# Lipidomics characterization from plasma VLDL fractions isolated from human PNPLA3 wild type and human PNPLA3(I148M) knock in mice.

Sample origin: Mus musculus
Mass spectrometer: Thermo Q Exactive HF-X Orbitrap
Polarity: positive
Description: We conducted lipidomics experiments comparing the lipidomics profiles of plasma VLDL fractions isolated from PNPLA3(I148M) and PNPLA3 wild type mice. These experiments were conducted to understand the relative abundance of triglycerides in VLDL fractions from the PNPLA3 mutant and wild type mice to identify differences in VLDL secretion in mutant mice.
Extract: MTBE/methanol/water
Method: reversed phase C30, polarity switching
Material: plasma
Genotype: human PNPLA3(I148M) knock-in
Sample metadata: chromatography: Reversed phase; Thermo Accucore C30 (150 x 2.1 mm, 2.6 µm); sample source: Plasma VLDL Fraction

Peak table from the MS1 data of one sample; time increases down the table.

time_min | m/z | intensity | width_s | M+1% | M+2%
12.62 | 336.326 | 2.3e5 | 4 | - | -
12.62 | 259.140 | 2.2e5 | 5 | - | -
12.64 | 202.142 | 8.5e5 | 9 | - | -
12.64 | 204.098 | 4.0e5 | 7 | - | -
12.64 | 628.499 | 3.6e5 | 8 | - | -
12.64 | 408.368 | 3.1e5 | 9 | - | -
12.64 | 223.070 | 3.1e5 | 3 | - | -
12.64 | 667.662 | 2.9e5 | 4 | - | -
12.64 | 283.080 | 2.9e5 | 4 | - | -
12.64 | 761.690 | 2.9e5 | 5 | 63 | -
12.64 | 875.756 | 2.9e5 | 4 | - | -
12.64 | 299.182 | 2.7e5 | 6 | - | -
12.64 | 477.477 | 2.6e5 | 3 | - | -
12.64 | 209.154 | 2.2e5 | 6 | - | -
12.64 | 344.228 | 2.2e5 | 7 | - | -
12.64 | 253.128 | 2.0e5 | 3 | - | -
12.65 | 729.661 | 8.3e5 | 5 | 69 | -
12.65 | 408.308 | 5.1e5 | 8 | - | -
12.65 | 337.104 | 4.2e5 | 7 | - | -
12.65 | 217.105 | 3.8e5 | 5 | - | -
12.65 | 679.575 | 3.8e5 | 6 | - | -
12.65 | 273.167 | 3.1e5 | 9 | - | -
12.65 | 365.136 | 2.8e5 | 4 | - | -
12.65 | 232.112 | 2.8e5 | 8 | - | -
12.65 | 859.760 | 2.7e5 | 3 | - | -
12.67 | 225.135 | 4.3e5 | 6 | - | -
12.67 | 211.118 | 3.5e5 | 16 | - | -
12.67 | 367.325 | 3.1e5 | 10 | - | -
12.67 | 371.277 | 2.7e5 | 5 | - | -
12.67 | 251.111 | 2.6e5 | 3 | - | -
12.67 | 362.151 | 2.6e5 | 8 | - | -
12.67 | 283.176 | 2.4e5 | 6 | - | -
12.68 | 202.393 | 5.0e5 | 9 | - | -
12.68 | 498.400 | 3.2e5 | 11 | - | -
12.68 | 230.124 | 2.6e5 | 8 | - | -
12.70 | 290.269 | 4.4e5 | 10 | - | -
12.70 | 792.552 | 4.4e5 | 4 | - | -
12.70 | 281.136 | 3.0e5 | 7 | - | -
12.70 | 354.336 | 2.9e5 | 8 | - | -
12.70 | 241.129 | 2.1e5 | 7 | - | -
12.71 | 782.061 | 8.5e5 | 9 | - | -
12.73 | 797.528 | 7.6e5 | 12 | - | -
12.74 | 758.419 | 6.7e5 | 13 | - | -
12.74 | 759.334 | 4.2e5 | 11 | - | -
12.76 | 842.522 | 5.6e5 | 13 | - | -
12.76 | 301.488 | 3.6e5 | 6 | - | -
12.76 | 746.561 | 2.8e5 | 14 | - | -
12.77 | 917.542 | 4.5e5 | 9 | - | -
12.79 | 224.933 | 8.0e5 | 14 | - | -
12.79 | 1149.845 | 7.9e5 | 7 | - | -
12.79 | 1159.330 | 7.1e5 | 7 | 161 | -
12.79 | 651.566 | 4.4e5 | 21 | - | -
12.80 | 758.973 | 8.8e5 | 7 | - | -
12.80 | 778.545 | 8.2e5 | 9 | - | -
12.82 | 803.609 | 6.1e5 | 13 | - | -
12.83 | 848.539 | 7.5e5 | 15 | - | -
12.83 | 1161.848 | 5.9e5 | 11 | - | -
12.83 | 928.592 | 4.0e5 | 4 | - | -
12.84 | 916.529 | 3.8e5 | 10 | - | -
12.84 | 896.609 | 3.6e5 | 8 | - | -
12.86 | 802.606 | 8.6e5 | 14 | - | -
12.88 | 783.069 | 7.4e5 | 9 | - | -
12.88 | 793.559 | 4.5e5 | 7 | - | -
12.88 | 830.567 | 3.8e5 | 11 | - | -
12.89 | 667.614 | 4.1e5 | 43 | - | -
12.89 | 761.688 | 3.2e5 | 30 | - | -
12.90 | 785.676 | 3.3e5 | 9 | - | -
12.90 | 204.117 | 1.9e5 | 14 | - | -
12.92 | 794.062 | 3.8e5 | 11 | - | -
12.92 | 791.690 | 2.4e5 | 33 | - | -
12.92 | 205.145 | 1.9e5 | 16 | - | -
12.93 | 223.070 | 2.8e5 | 18 | - | -
12.93 | 325.161 | 2.2e5 | 18 | - | -
12.93 | 279.106 | 2.1e5 | 4 | - | -
12.93 | 762.691 | 2.0e5 | 6 | - | -
12.93 | 235.130 | 1.8e5 | 12 | - | -
12.93 | 339.345 | 1.8e5 | 12 | - | -
12.95 | 733.508 | 5.7e5 | 12 | 54 | -
12.95 | 722.529 | 3.3e5 | 5 | - | -
12.95 | 859.761 | 2.7e5 | 11 | - | -
12.95 | 317.157 | 2.4e5 | 13 | - | -
12.95 | 277.128 | 2.4e5 | 17 | - | -
12.95 | 585.477 | 2.3e5 | 9 | - | -
12.95 | 392.313 | 2.2e5 | 12 | - | -
12.95 | 269.172 | 2.1e5 | 12 | - | -
12.95 | 267.218 | 1.7e5 | 12 | - | -
12.95 | 244.166 | 1.6e5 | 12 | - | -
12.96 | 736.507 | 4.2e5 | 12 | - | -
12.96 | 775.696 | 3.2e5 | 12 | - | -
12.96 | 745.694 | 2.8e5 | 28 | - | -
12.96 | 765.536 | 2.8e5 | 11 | - | -
12.96 | 240.115 | 2.7e5 | 13 | - | -
12.96 | 513.420 | 2.4e5 | 12 | - | -
12.96 | 374.303 | 2.1e5 | 12 | - | -
12.96 | 253.202 | 2.0e5 | 14 | - | -
12.96 | 242.034 | 1.9e5 | 7 | - | -
12.96 | 341.193 | 1.9e5 | 17 | - | -
12.96 | 226.130 | 1.7e5 | 13 | - | -
12.96 | 788.520 | 1.5e5 | 5 | - | -
12.98 | 729.661 | 9.1e5 | 16 | 45 | -
12.98 | 687.443 | 4.7e5 | 13 | - | -
12.98 | 709.516 | 3.0e5 | 10 | - | -
12.98 | 237.096 | 2.4e5 | 17 | - | -
12.98 | 331.112 | 2.2e5 | 13 | - | -
12.98 | 751.634 | 2.1e5 | 11 | - | -
12.98 | 740.578 | 1.9e5 | 8 | - | -
12.98 | 313.162 | 1.5e5 | 7 | - | -
12.99 | 743.677 | 3.2e5 | 12 | - | -
12.99 | 792.544 | 3.0e5 | 12 | - | -
12.99 | 721.621 | 2.1e5 | 10 | - | -
12.99 | 281.172 | 1.8e5 | 6 | - | -
12.99 | 425.366 | 1.7e5 | 6 | - | -
12.99 | 384.347 | 1.7e5 | 14 | - | -
12.99 | 415.211 | 1.6e5 | 5 | - | -
13.01 | 759.675 | 4.3e5 | 15 | - | -
13.01 | 786.682 | 3.9e5 | 14 | - | -
13.01 | 205.129 | 3.3e5 | 12 | - | -
13.01 | 701.410 | 3.3e5 | 12 | - | -
13.01 | 413.266 | 2.6e5 | 15 | - | -
13.01 | 243.156 | 2.1e5 | 12 | - | -
13.01 | 750.528 | 2.0e5 | 10 | - | -
13.01 | 235.155 | 2.0e5 | 12 | - | -
13.01 | 227.187 | 2.0e5 | 12 | - | -
13.01 | 310.235 | 1.8e5 | 11 | - | -
13.01 | 406.329 | 1.8e5 | 12 | - | -
13.01 | 215.079 | 1.8e5 | 10 | - | -
13.01 | 229.155 | 1.8e5 | 14 | - | -
13.01 | 343.154 | 1.8e5 | 13 | - | -
13.01 | 255.075 | 1.7e5 | 4 | - | -
13.01 | 277.140 | 1.7e5 | 17 | - | -
13.01 | 269.197 | 1.5e5 | 6 | - | -
13.01 | 323.145 | 1.5e5 | 11 | - | -
13.02 | 521.504 | 6.7e5 | 74 | - | -
13.02 | 801.495 | 6.3e5 | 12 | 56 | -
13.02 | 688.640 | 6.1e5 | 15 | - | -
13.02 | 776.548 | 6.0e5 | 11 | - | -
13.02 | 721.587 | 5.7e5 | 11 | - | -
13.02 | 739.572 | 5.5e5 | 11 | - | -
13.02 | 721.508 | 4.5e5 | 11 | 46 | -
13.02 | 708.513 | 4.4e5 | 14 | - | -
13.02 | 215.125 | 4.4e5 | 11 | - | -
13.02 | 816.591 | 4.3e5 | 9 | 69 | -
13.02 | 355.282 | 3.6e5 | 13 | - | -
13.02 | 846.601 | 3.4e5 | 12 | - | -
13.02 | 299.110 | 3.4e5 | 11 | - | -
13.02 | 299.183 | 3.1e5 | 15 | - | -
13.02 | 256.175 | 3.1e5 | 18 | - | -
13.02 | 770.691 | 2.9e5 | 12 | - | -
13.02 | 737.510 | 2.8e5 | 11 | - | -
13.02 | 221.140 | 2.8e5 | 10 | - | -
13.02 | 819.556 | 2.8e5 | 5 | - | -
13.02 | 233.078 | 2.7e5 | 10 | - | -
13.02 | 254.094 | 2.6e5 | 14 | - | -
13.02 | 212.149 | 2.4e5 | 13 | - | -
13.02 | 252.145 | 2.3e5 | 12 | - | -
13.02 | 255.181 | 2.3e5 | 15 | - | -
13.02 | 227.175 | 2.2e5 | 13 | - | -
13.02 | 207.124 | 2.2e5 | 11 | - | -
13.02 | 778.555 | 2.1e5 | 8 | - | -
13.02 | 226.191 | 1.8e5 | 18 | - | -
13.02 | 283.187 | 1.6e5 | 6 | - | -
13.04 | 261.110 | 9.0e5 | 13 | - | -
13.04 | 285.131 | 3.3e5 | 15 | - | -
13.04 | 814.716 | 2.6e5 | 11 | - | -
13.04 | 251.150 | 2.5e5 | 17 | - | -
13.04 | 306.272 | 2.3e5 | 17 | - | -
13.04 | 294.155 | 2.2e5 | 18 | - | -
13.04 | 261.131 | 2.1e5 | 12 | - | -
13.04 | 339.177 | 2.0e5 | 12 | - | -
13.04 | 276.107 | 1.8e5 | 9 | - | -
13.04 | 237.134 | 1.7e5 | 11 | - | -
13.04 | 223.118 | 1.7e5 | 17 | - | -
13.04 | 517.256 | 1.7e5 | 10 | - | -
13.04 | 213.087 | 1.7e5 | 7 | - | -
13.04 | 295.188 | 1.6e5 | 15 | - | -
13.04 | 202.138 | 1.6e5 | 8 | - | -
13.05 | 327.250 | 9.1e5 | 12 | - | -
13.05 | 217.105 | 8.6e5 | 12 | - | -
13.05 | 833.589 | 5.9e5 | 11 | - | -
13.05 | 273.167 | 4.8e5 | 14 | - | -
13.05 | 209.102 | 3.0e5 | 10 | - | -
13.05 | 253.127 | 2.8e5 | 12 | - | -
13.05 | 267.181 | 2.6e5 | 13 | - | -
13.05 | 276.119 | 2.4e5 | 11 | - | -
13.05 | 411.351 | 2.4e5 | 13 | - | -
13.05 | 230.248 | 2.2e5 | 16 | - | -
13.05 | 274.201 | 1.9e5 | 7 | - | -
13.05 | 214.130 | 1.8e5 | 12 | - | -
13.05 | 231.093 | 1.7e5 | 12 | - | -
13.05 | 497.424 | 1.6e5 | 9 | - | -
13.07 | 337.104 | 6.7e5 | 15 | - | -
13.07 | 717.590 | 5.4e5 | 10 | - | -
13.07 | 679.576 | 5.4e5 | 13 | 59 | -
13.07 | 722.590 | 3.4e5 | 11 | - | -
13.07 | 269.064 | 2.7e5 | 17 | - | -
13.07 | 241.202 | 2.5e5 | 12 | - | -
13.07 | 847.604 | 2.2e5 | 6 | - | -
13.07 | 388.254 | 2.0e5 | 11 | - | -
13.07 | 203.139 | 1.8e5 | 18 | - | -
13.07 | 283.224 | 1.6e5 | 9 | - | -
